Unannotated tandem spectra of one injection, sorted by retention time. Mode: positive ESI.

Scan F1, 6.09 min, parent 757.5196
• 117.0868,3
• 157.0993,1
• 215.1433,2
• 309.2805,1
• 389.2524,2
• 389.2705,3
• 621.4122,1
• 679.4686,1
• 737.5327,1
• 753.5760,1
• 754.4779,4
• 754.5475,2
• 755.0372,4
• 755.5003,3
• 755.5952,8
• 755.6462,3
• 755.9968,2
• 757.5186,100

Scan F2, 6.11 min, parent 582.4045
• 85.0366,2
• 115.1058,2
• 116.1111,2
• 155.1037,1
• 225.1510,2
• 237.1146,2
• 243.1752,3
• 262.9626,2
• 263.2328,2
• 337.2172,1
• 339.1110,1
• 346.0241,2
• 541.9532,2
• 579.4741,3
• 579.6713,2
• 579.9285,2
• 580.4418,2
• 582.4027,100

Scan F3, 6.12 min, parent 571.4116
• 81.0256,44
• 89.0545,16
• 99.0747,16
• 115.1054,61
• 116.1114,17
• 117.0873,59
• 173.1515,100
• 175.1334,27
• 185.1316,52
• 214.1549,47
• 231.1985,32
• 243.1726,31
• 291.2124,17
• 485.3413,18
• 493.4163,55
• 534.4893,17
• 569.4415,28
• 571.4199,16

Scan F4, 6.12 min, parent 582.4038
• 81.0269,1
• 115.1102,1
• 173.1516,3
• 185.1245,1
• 214.1573,1
• 243.1750,3
• 301.2095,2
• 455.0847,1
• 485.3449,1
• 539.2653,1
• 541.2814,1
• 558.0751,1
• 559.9232,1
• 562.4548,1
• 579.4233,1
• 579.7203,1
• 580.4228,1
• 582.4039,100

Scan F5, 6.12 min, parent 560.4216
• 101.0930,10
• 115.0727,13
• 115.1081,100
• 116.1062,8
• 117.0671,10
• 117.0872,94
• 173.1498,55
• 175.1310,72
• 203.1583,10
• 204.1631,9
• 233.1718,52
• 291.2192,9
• 292.2208,8
• 349.2650,12
• 466.3408,10
• 557.4322,21
• 558.4396,15
• 560.4246,23

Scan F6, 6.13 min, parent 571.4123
• 81.0260,53
• 101.0912,20
• 115.1073,100
• 116.1109,14
• 117.0864,53
• 173.1511,100
• 174.1529,14
• 175.1301,21
• 185.1317,49
• 214.1544,78
• 231.1963,45
• 232.1940,15
• 243.1783,40
• 272.1984,22
• 289.2364,22
• 369.2579,14
• 493.4166,35
• 569.4354,52

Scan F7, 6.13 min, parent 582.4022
• 115.1086,2
• 173.1499,1
• 179.1522,1
• 210.1521,1
• 214.1515,1
• 267.1563,1
• 446.3151,1
• 558.0120,1
• 559.5015,1
• 561.4966,1
• 567.4411,1
• 571.9134,1
• 579.4481,1
• 579.7103,1
• 579.9266,1
• 580.4230,1
• 580.4620,1
• 582.4036,100

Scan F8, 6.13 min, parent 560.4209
• 99.0768,19
• 108.0830,16
• 115.0719,7
• 115.1073,67
• 117.0870,100
• 118.0921,12
• 145.1211,9
• 157.1199,6
• 173.1178,8
• 173.1512,65
• 175.1295,34
• 231.1963,19
• 233.1735,29
• 291.2200,14
• 408.3077,7
• 557.4255,6
• 558.3860,7
• 560.4280,18

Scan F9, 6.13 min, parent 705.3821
• 175.1224,2
• 195.1009,2
• 225.1068,2
• 251.1321,3
• 365.1346,37
• 366.1381,10
• 425.7508,2
• 585.4534,4
• 605.4437,3
• 625.4938,2
• 626.5007,3
• 688.0663,2
• 701.4688,2
• 701.5411,3
• 702.5220,3
• 703.4875,7
• 703.5403,5
• 705.3825,100

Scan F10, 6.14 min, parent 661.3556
• 97.0640,3
• 101.0569,4
• 117.0879,8
• 175.1319,6
• 176.1362,5
• 283.1802,4
• 412.3687,3
• 431.3789,4
• 467.3139,3
• 496.3303,4
• 541.3890,3
• 581.4606,12
• 607.3965,5
• 657.5179,6
• 658.4893,8
• 659.4792,4
• 659.5341,4
• 661.3554,100

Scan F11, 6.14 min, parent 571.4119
• 81.0261,44
• 115.1071,79
• 117.0876,33
• 173.1514,100
• 175.1302,13
• 185.1329,41
• 214.1546,60
• 231.1924,35
• 233.1752,15
• 234.1799,9
• 243.1761,35
• 272.1954,11
• 289.2421,15
• 311.2209,11
• 317.1760,15
• 337.1109,13
• 493.4050,14
• 569.4325,26

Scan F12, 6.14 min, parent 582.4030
• 101.0670,1
• 117.0716,1
• 185.1310,1
• 214.1559,1
• 231.1942,1
• 242.1872,1
• 261.2243,1
• 376.1947,1
• 466.2174,1
• 490.3365,1
• 579.3809,2
• 579.4584,1
• 579.6598,1
• 579.9189,1
• 580.3921,1
• 580.4261,1
• 580.5043,1
• 582.4030,100

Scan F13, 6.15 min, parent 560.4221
• 87.0399,7
• 99.0756,8
• 101.0904,13
• 115.0697,8
• 115.1086,54
• 117.0864,100
• 173.1539,37
• 174.1423,14
• 175.1317,47
• 211.1319,7
• 233.1738,22
• 291.2140,11
• 337.0994,13
• 557.2768,15
• 557.4443,18
• 558.4006,8
• 558.8845,8
• 560.4280,10

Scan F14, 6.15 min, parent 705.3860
• 115.0675,2
• 133.0848,2
• 137.1029,4
• 177.1137,3
• 186.0694,2
• 243.1104,2
• 268.2596,2
• 337.1049,4
• 365.1374,39
• 366.1425,9
• 585.4438,4
• 615.3576,2
• 625.4901,4
• 701.5358,3
• 702.9988,3
• 703.4708,3
• 703.5200,4
• 705.3824,100

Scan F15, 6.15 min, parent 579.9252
• 81.0669,52
• 115.1058,91
• 185.1321,100
• 195.1362,71
• 214.1491,51
• 260.2363,59
• 261.2433,60
• 330.2434,54
• 337.1046,80
• 359.2672,53
• 396.3445,47
• 560.4941,74
• 560.5274,58
• 571.9145,53
• 577.3993,84
• 577.4437,54
• 578.4010,48
• 579.9328,82

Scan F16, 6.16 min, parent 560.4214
• 101.0917,8
• 115.0705,13
• 115.1071,58
• 116.1105,5
• 117.0866,100
• 118.0899,7
• 135.0992,7
• 173.1498,27
• 175.1304,35
• 176.1358,6
• 213.1158,5
• 231.1570,5
• 231.1775,6
• 233.1738,19
• 234.1810,7
• 291.2192,10
• 349.2675,6
• 560.4165,13

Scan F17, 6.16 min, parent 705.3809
• 117.0863,6
• 137.1004,3
• 177.1169,3
• 267.1544,3
• 277.2080,3
• 337.1053,3
• 365.1337,42
• 366.1411,8
• 464.3638,4
• 585.4285,4
• 586.4330,5
• 625.4890,7
• 626.4843,5
• 701.5165,3
• 702.5078,3
• 703.4793,5
• 703.5121,5
• 705.3847,100

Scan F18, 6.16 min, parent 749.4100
• 99.0740,4
• 108.0805,4
• 117.0894,7
• 175.1307,4
• 186.1241,4
• 233.1704,6
• 244.1665,4
• 337.1077,5
• 447.2982,5
• 505.3284,4
• 621.4318,6
• 745.1909,6
• 745.5158,27
• 745.8451,29
• 746.1838,12
• 746.5425,5
• 747.5413,5
• 749.4149,100

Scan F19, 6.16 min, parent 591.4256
• 115.1068,18
• 124.0481,16
• 165.0853,25
• 206.1275,12
• 207.0979,24
• 207.1337,100
• 251.1224,18
• 266.1494,17
• 267.1557,29
• 298.1245,27
• 310.3127,28
• 327.3351,16
• 423.2774,12
• 437.2789,27
• 515.3925,47
• 588.9019,11
• 589.3812,16
• 589.4415,47

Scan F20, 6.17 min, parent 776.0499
• 81.0265,29
• 99.0771,48
• 175.1296,34
• 185.1188,35
• 186.1234,100
• 214.1371,26
• 215.1429,92
• 233.1732,40
• 244.1657,48
• 273.1842,96
• 302.2103,37
• 331.2235,37
• 337.1049,38
• 505.3372,37
• 621.4189,35
• 679.4498,27
• 737.4998,26
• 773.5800,31

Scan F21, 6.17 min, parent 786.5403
• 191.1556,3
• 215.1775,2
• 222.1381,3
• 244.1654,5
• 313.1990,3
• 337.1023,7
• 365.1340,5
• 484.8066,3
• 619.4664,3
• 691.4871,5
• 692.4936,4
• 693.5109,2
• 782.6124,4
• 783.5902,10
• 784.0551,5
• 784.5771,8
• 784.6277,7
• 786.5424,100

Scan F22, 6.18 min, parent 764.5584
• 87.0396,27
• 99.0760,29
• 108.0828,17
• 115.0709,19
• 117.0882,51
• 137.1032,58
• 157.1202,17
• 166.1248,31
• 175.1326,100
• 204.1507,24
• 233.1740,100
• 262.1959,47
• 291.2144,66
• 320.2433,16
• 367.2712,23
• 761.5181,16
• 761.5716,23
• 762.5765,23

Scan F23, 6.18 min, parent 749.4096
• 87.0387,3
• 99.0748,3
• 108.0795,4
• 115.0712,5
• 117.0856,4
• 161.1133,2
• 233.1683,5
• 283.2669,3
• 621.4153,5
• 629.4407,3
• 670.5363,3
• 737.4976,4
• 745.1891,5
• 745.5170,32
• 745.8463,12
• 746.1753,5
• 746.5032,3
• 749.4102,100

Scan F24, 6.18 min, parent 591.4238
• 111.0661,11
• 165.0852,33
• 207.1034,15
• 207.1346,100
• 208.0963,13
• 208.1397,20
• 229.8268,12
• 251.1225,29
• 266.1528,30
• 267.1573,45
• 268.1590,25
• 298.1476,25
• 310.3075,35
• 423.2808,16
• 437.2867,16
• 515.3894,20
• 589.4455,36
• 591.4289,74

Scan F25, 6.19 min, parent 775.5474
• 101.0909,47
• 117.0870,71
• 175.1317,89
• 186.1224,98
• 215.1442,100
• 233.1753,28
• 244.1653,71
• 273.1859,74
• 302.2068,51
• 331.2281,35
• 360.2536,32
• 389.2440,32
• 447.2928,40
• 505.3391,32
• 563.3768,47
• 621.4179,31
• 691.4951,55
• 692.5027,44

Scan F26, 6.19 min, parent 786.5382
• 186.1247,3
• 331.2361,2
• 365.1259,3
• 445.2369,2
• 445.2881,2
• 570.5268,2
• 588.5233,2
• 621.4115,2
• 691.4935,6
• 692.5016,2
• 782.5880,3
• 782.6226,4
• 783.5100,2
• 783.5919,8
• 784.0637,4
• 784.5720,6
• 784.6442,2
• 786.5384,100

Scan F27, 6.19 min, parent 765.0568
• 87.0393,18
• 99.0756,28
• 101.0924,19
• 108.0820,43
• 115.0715,23
• 117.0870,81
• 137.1040,51
• 157.1165,29
• 166.1269,39
• 173.1156,17
• 175.1311,100
• 204.1552,33
• 233.1724,59
• 262.1943,35
• 291.2163,19
• 320.7322,15
• 349.2712,14
• 425.3100,15

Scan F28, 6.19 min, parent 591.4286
• 154.1248,7
• 173.0746,7
• 207.0971,32
• 207.1333,100
• 208.1347,18
• 233.0839,7
• 251.1245,18
• 267.1584,30
• 298.1402,44
• 310.3067,26
• 327.3347,15
• 425.2943,9
• 515.3922,16
• 577.5909,9
• 588.4787,7
• 589.4348,56
• 589.5005,13
• 591.4235,66

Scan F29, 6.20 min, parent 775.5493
• 99.0757,48
• 101.0911,31
• 117.0855,47
• 157.1001,31
• 175.1316,78
• 185.1158,35
• 186.1229,94
• 215.1434,72
• 233.1744,32
• 244.1659,100
• 273.1854,46
• 302.2100,42
• 331.2299,31
• 389.2532,35
• 447.2951,56
• 505.3373,37
• 621.4195,34
• 692.4994,36

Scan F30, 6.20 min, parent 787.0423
• 157.1009,2
• 233.1771,1
• 244.1636,2
• 273.1845,3
• 365.1378,2
• 679.4583,3
• 691.4958,4
• 692.4970,2
• 777.5387,2
• 783.5369,3
• 783.5922,6
• 784.0569,3
• 784.5084,1
• 784.5604,5
• 785.0675,3
• 785.4531,2
• 785.5330,20
• 787.0410,100

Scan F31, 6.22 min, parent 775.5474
• 101.0913,27
• 115.0705,34
• 117.0871,63
• 157.1001,36
• 157.1209,39
• 175.1302,48
• 186.1221,66
• 215.1443,100
• 244.1642,80
• 273.1870,81
• 302.2102,59
• 331.2240,37
• 360.2478,27
• 389.2565,32
• 447.2943,44
• 563.3755,35
• 621.4197,37
• 771.5174,31

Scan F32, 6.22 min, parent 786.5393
• 117.0888,1
• 186.1246,1
• 244.1641,2
• 273.1844,2
• 337.1052,1
• 365.1322,2
• 389.2581,1
• 447.2955,1
• 505.3428,2
• 621.4182,1
• 691.4994,2
• 737.4880,1
• 782.6142,2
• 783.5805,3
• 783.6320,3
• 784.0670,3
• 784.5681,7
• 786.5386,100

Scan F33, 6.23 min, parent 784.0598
• 81.0253,23
• 151.1454,14
• 251.1461,16
• 302.2088,15
• 360.2512,24
• 389.2462,24
• 445.2390,17
• 447.2966,35
• 499.4028,15
• 513.2284,17
• 561.3638,14
• 621.4104,14
• 681.4521,17
• 691.5161,20
• 780.5575,16
• 781.1897,16
• 781.6123,100
• 784.0565,36

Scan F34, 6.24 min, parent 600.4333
• 81.0264,39
• 101.0906,15
• 115.1081,64
• 117.0866,29
• 173.1212,15
• 173.1510,100
• 175.1285,15
• 185.1356,43
• 214.1541,60
• 231.1953,49
• 241.1650,12
• 243.1767,19
• 272.1986,34
• 317.1754,16
• 365.1358,32
• 429.2719,17
• 580.5772,12
• 597.4659,18

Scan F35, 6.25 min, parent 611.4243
• 108.0728,2
• 123.0765,1
• 141.1596,1
• 164.1479,2
• 185.1318,2
• 189.1076,2
• 231.1898,2
• 267.1551,2
• 293.1855,2
• 337.1040,3
• 353.2751,2
• 370.9979,2
• 423.3782,5
• 424.3704,2
• 590.5551,2
• 608.4519,2
• 609.5070,4
• 611.4227,100

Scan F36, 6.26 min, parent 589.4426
• 99.0756,10
• 101.0949,8
• 115.1055,17
• 117.0873,100
• 173.1133,9
• 173.1507,23
• 174.1551,8
• 175.1303,50
• 207.1040,12
• 207.1319,7
• 232.1912,8
• 233.1727,53
• 291.2183,12
• 310.3072,8
• 349.2651,12
• 365.1348,9
• 586.0367,8
• 587.4456,7

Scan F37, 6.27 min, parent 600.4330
• 81.0256,58
• 99.0747,14
• 115.1070,100
• 116.1101,14
• 117.0870,44
• 173.1532,90
• 174.1507,12
• 175.1299,15
• 185.1329,52
• 214.1545,88
• 231.1945,36
• 233.1763,21
• 243.1761,32
• 272.1989,11
• 272.7030,10
• 371.2446,23
• 387.2772,10
• 429.2840,20

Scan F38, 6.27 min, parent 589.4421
• 99.0761,9
• 101.0912,15
• 115.0712,13
• 115.1066,56
• 116.1101,9
• 117.0871,100
• 118.0902,8
• 173.1504,59
• 174.1581,7
• 175.1323,58
• 176.1340,7
• 177.1371,6
• 207.1334,8
• 231.1916,8
• 232.1862,5
• 233.1723,28
• 292.2212,7
• 407.3041,6

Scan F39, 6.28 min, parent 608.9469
• 81.0257,83
• 115.1090,45
• 117.0885,61
• 173.1576,53
• 214.1531,100
• 233.1679,50
• 249.2040,51
• 257.1551,43
• 281.2460,43
• 309.1909,43
• 330.2610,46
• 337.1028,78
• 365.1434,51
• 546.0258,61
• 573.5482,57
• 595.4521,53
• 606.4502,50
• 607.4323,93

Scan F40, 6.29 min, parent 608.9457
• 81.0240,33
• 99.0430,18
• 115.1064,100
• 157.1032,18
• 173.1489,56
• 214.1550,35
• 231.1891,33
• 233.1742,19
• 243.1725,19
• 267.1558,30
• 272.1931,57
• 293.2154,19
• 301.2187,20
• 423.3661,32
• 600.4332,35
• 606.4573,19
• 607.3895,31
• 608.9446,73

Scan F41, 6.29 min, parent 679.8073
• 337.1044,49
• 338.1132,6
• 365.1346,100
• 366.1376,26
• 367.1451,6
• 467.3064,5

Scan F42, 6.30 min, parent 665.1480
• 101.0898,22
• 108.0814,41
• 115.0725,25
• 117.0877,82
• 137.1066,38
• 166.1227,35
• 175.1317,49
• 176.1264,15
• 195.1435,15
• 233.1736,49
• 439.2084,16
• 495.2686,79
• 551.3253,60
• 552.3347,22
• 607.3908,80
• 608.3896,18
• 663.4569,100
• 663.5151,19

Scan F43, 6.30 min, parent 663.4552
• 108.0818,21
• 115.0701,31
• 117.0865,52
• 137.1036,28
• 166.1255,18
• 175.1320,54
• 327.0800,13
• 337.1030,13
• 365.1350,12
• 439.2015,12
• 495.2679,38
• 496.2658,17
• 551.3328,42
• 552.3399,35
• 607.3955,42
• 660.4586,15
• 661.5463,14
• 663.4600,100

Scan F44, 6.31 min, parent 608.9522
• 81.0251,71
• 115.1091,99
• 117.0881,66
• 173.1529,100
• 223.1325,35
• 233.1898,36
• 267.1458,43
• 272.7021,51
• 313.2861,41
• 365.1348,36
• 377.2178,43
• 423.3665,41
• 563.5513,50
• 605.8905,36
• 606.4246,59
• 606.5029,62
• 606.5436,38
• 606.7015,41

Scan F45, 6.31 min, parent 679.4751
• 247.8295,8
• 267.1791,5
• 325.2180,4
• 337.1053,49
• 338.1092,12
• 365.1348,100
• 366.1382,21
• 389.2460,4
• 467.3080,6
• 496.3387,4
• 677.4894,4

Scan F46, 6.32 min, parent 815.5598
• 87.0411,4
• 117.0875,5
• 145.1235,4
• 186.1255,9
• 206.1380,7
• 239.0936,8
• 244.1632,7
• 331.7281,4
• 389.2529,6
• 438.2939,7
• 525.8508,4
• 812.5044,5
• 812.6047,7
• 813.0825,10
• 813.5382,6
• 813.5860,8
• 813.6550,14
• 815.5646,100

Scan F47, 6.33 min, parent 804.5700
• 99.0734,37
• 101.0901,39
• 115.0724,52
• 117.0870,100
• 137.1028,32
• 157.1024,33
• 175.1284,54
• 215.1453,57
• 244.1655,82
• 273.1860,75
• 302.2042,40
• 360.2498,46
• 389.2551,53
• 447.2979,36
• 563.3787,32
• 621.4175,60
• 679.4712,59
• 801.0410,35

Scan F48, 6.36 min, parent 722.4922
• 117.0868,9
• 175.1308,5
• 383.1417,4
• 439.2044,9
• 495.2653,22
• 496.2715,5
• 551.3298,30
• 552.3302,13
• 607.3926,45
• 608.3928,19
• 609.3934,5
• 663.4531,100
• 664.4570,54
• 665.4597,10
• 685.4351,19
• 686.4424,4

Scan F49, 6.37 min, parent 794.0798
• 99.0755,41
• 101.0919,34
• 108.0807,68
• 115.0708,51
• 117.0872,99
• 137.1032,83
• 157.1197,50
• 166.1243,54
• 175.1306,100
• 204.1525,36
• 231.1589,30
• 233.1724,89
• 262.1988,33
• 291.2163,45
• 320.2388,20
• 349.2548,31
• 367.2691,23
• 425.3101,28

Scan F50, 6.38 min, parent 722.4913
• 117.0864,5
• 166.1253,4
• 383.1376,9
• 439.2055,10
• 495.2668,27
• 496.2695,7
• 551.3285,38
• 552.3328,13
• 607.3917,51
• 608.3915,18
• 609.3961,5
• 663.4539,100
• 664.4582,53
• 665.4519,7
• 685.4379,16
• 686.4400,5

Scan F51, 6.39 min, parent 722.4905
• 175.1307,5
• 439.2038,6
• 495.2664,13
• 551.3293,18
• 552.3341,7
• 607.3922,22
• 608.3951,10
• 663.4545,100
• 664.4581,45
• 665.4618,9
• 685.4319,11

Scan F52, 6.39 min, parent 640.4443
• 195.1041,3
• 217.1038,3
• 243.1740,5
• 272.1998,3
• 283.2411,2
• 297.1701,2
• 301.2339,3
• 324.2281,2
• 325.2029,3
• 337.1068,5
• 429.2843,4
• 523.6577,2
• 637.4705,3
• 637.5406,26
• 638.4316,5
• 638.4811,7
• 638.5445,8
• 640.4435,100

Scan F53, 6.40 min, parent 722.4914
• 175.1302,4
• 439.2029,7
• 495.2671,13
• 496.2696,6
• 551.3282,20
• 552.3302,8
• 607.3906,32
• 608.3942,16
• 663.4533,100
• 664.4569,45
• 665.4590,10
• 685.4354,13
• 686.4417,5

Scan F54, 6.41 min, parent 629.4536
• 81.0258,36
• 115.1077,100
• 117.0848,37
• 173.1524,96
• 174.1557,18
• 185.1323,59
• 214.1552,82
• 231.1925,33
• 233.1765,16
• 243.1758,25
• 272.1965,34
• 272.6959,30
• 283.2659,13
• 289.2366,16
• 330.2352,14
• 429.2964,14
• 627.2725,15
• 627.4810,54

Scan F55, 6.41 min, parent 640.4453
• 89.0522,2
• 115.1088,2
• 137.0908,1
• 173.1488,4
• 213.1079,1
• 217.2122,2
• 233.1797,2
• 311.2972,1
• 325.2021,3
• 337.1065,3
• 369.2628,1
• 554.3763,1
• 637.5392,8
• 637.9690,3
• 638.4599,1
• 638.5432,4
• 638.5900,1
• 640.4453,100

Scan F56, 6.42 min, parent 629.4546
• 81.0244,43
• 101.0910,14
• 115.1079,85
• 117.0859,44
• 173.1515,81
• 174.1517,11
• 175.1273,14
• 185.1326,91
• 214.1536,100
• 215.1489,11
• 231.1929,28
• 233.1723,18
• 243.1751,34
• 272.1942,40
• 301.2169,23
• 330.7391,14
• 429.2832,11
• 627.4766,27

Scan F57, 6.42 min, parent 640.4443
• 115.1083,3
• 117.0893,2
• 173.1525,2
• 185.1302,1
• 186.1283,1
• 231.1944,1
• 272.2007,1
• 297.1673,1
• 301.2163,1
• 325.1975,1
• 337.0892,2
• 347.2754,1
• 553.8633,1
• 637.5394,7
• 637.9650,3
• 638.4665,1
• 638.5405,2
• 640.4444,100

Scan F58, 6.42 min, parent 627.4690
• 81.0268,37
• 115.1078,55
• 117.0881,35
• 173.1523,49
• 175.1302,18
• 185.1313,45
• 214.1529,98
• 231.1937,28
• 233.1753,14
• 243.1777,34
• 272.2002,31
• 330.2409,19
• 347.2785,13
• 371.2393,19
• 429.2817,12
• 624.0333,100
• 625.0372,35
• 625.2952,11

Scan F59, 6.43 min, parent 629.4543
• 81.0258,50
• 101.0926,14
• 115.1076,68
• 117.0872,36
• 173.1510,94
• 174.1521,23
• 175.1314,12
• 185.1323,75
• 214.1539,100
• 231.1958,30
• 233.1756,27
• 243.1758,46
• 272.1965,33
• 289.2381,14
• 301.2167,15
• 347.2815,12
• 371.2424,18
• 429.2828,18

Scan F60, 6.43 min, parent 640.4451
• 81.0242,1
• 115.1064,1
• 118.0908,1
• 173.1528,1
• 214.1541,2
• 243.1758,1
• 301.2240,1
• 309.2720,1
• 323.1413,1
• 325.2026,2
• 337.1000,1
• 376.2426,1
• 629.4593,1
• 637.5375,5
• 637.9654,4
• 638.4756,2
• 638.5387,2
• 640.4448,100

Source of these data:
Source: Homo sapiens
Mass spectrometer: maXis
Clinical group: healthy
Material: skin
Title: DrugMetabolism
